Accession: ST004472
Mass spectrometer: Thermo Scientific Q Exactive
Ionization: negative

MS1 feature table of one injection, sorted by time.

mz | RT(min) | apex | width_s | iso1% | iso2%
281.108 | 4.55 | 4.7e4 | 9 | - | -
846.586 | 4.57 | 1.7e5 | 10 | 58 | 11
96.009 | 4.57 | 8.2e4 | 118 | - | -
295.087 | 4.57 | 7.7e4 | 10 | - | -
405.911 | 4.57 | 5.3e4 | 10 | - | -
130.931 | 4.57 | 4.9e4 | 26 | - | -
181.062 | 4.59 | 3.8e5 | 9 | 8 | -
844.607 | 4.59 | 2.4e5 | 9 | 51 | 14
406.426 | 4.59 | 1.5e5 | 10 | 27 | -
200.056 | 4.59 | 6.8e4 | 13 | - | -
378.130 | 4.59 | 5.8e4 | 9 | - | -
842.591 | 4.59 | 5.2e4 | 6 | - | -
188.905 | 4.59 | 5.0e4 | 56 | - | -
378.136 | 4.59 | 4.9e4 | 9 | - | -
236.033 | 4.59 | 4.4e4 | 10 | - | -
502.155 | 4.59 | 4.3e4 | 6 | - | -
816.575 | 4.62 | 3.6e5 | 9 | 50 | -
818.555 | 4.62 | 2.7e5 | 9 | 52 | 23
96.977 | 4.62 | 2.4e5 | 63 | - | -
405.905 | 4.62 | 1.8e5 | 9 | 25 | -
120.016 | 4.62 | 1.4e5 | 82 | - | -
94.951 | 4.62 | 1.1e5 | 12 | - | -
488.170 | 4.62 | 1.0e5 | 9 | 30 | -
77.969 | 4.62 | 5.3e4 | 79 | - | -
464.125 | 4.62 | 4.1e4 | 9 | - | -
835.323 | 4.62 | 4.1e4 | 7 | - | -
366.161 | 4.64 | 1.9e5 | 10 | 23 | -
78.986 | 4.64 | 9.8e4 | 10 | - | -
80.965 | 4.64 | 8.9e4 | 139 | - | -
818.592 | 4.64 | 7.4e4 | 12 | 59 | -
263.052 | 4.64 | 4.6e4 | 20 | - | -
95.010 | 4.66 | 1.0e5 | 73 | - | -
146.082 | 4.69 | 6.5e4 | 9 | - | -
137.024 | 4.69 | 6.0e4 | 97 | - | -
166.983 | 4.71 | 1.1e5 | 57 | - | -
173.957 | 4.71 | 7.7e4 | 51 | - | -
154.947 | 4.74 | 3.7e5 | 56 | - | -
86.025 | 4.76 | 1.9e5 | 151 | - | -
99.006 | 4.76 | 1.1e5 | 59 | - | -
135.031 | 4.76 | 5.8e4 | 52 | - | -
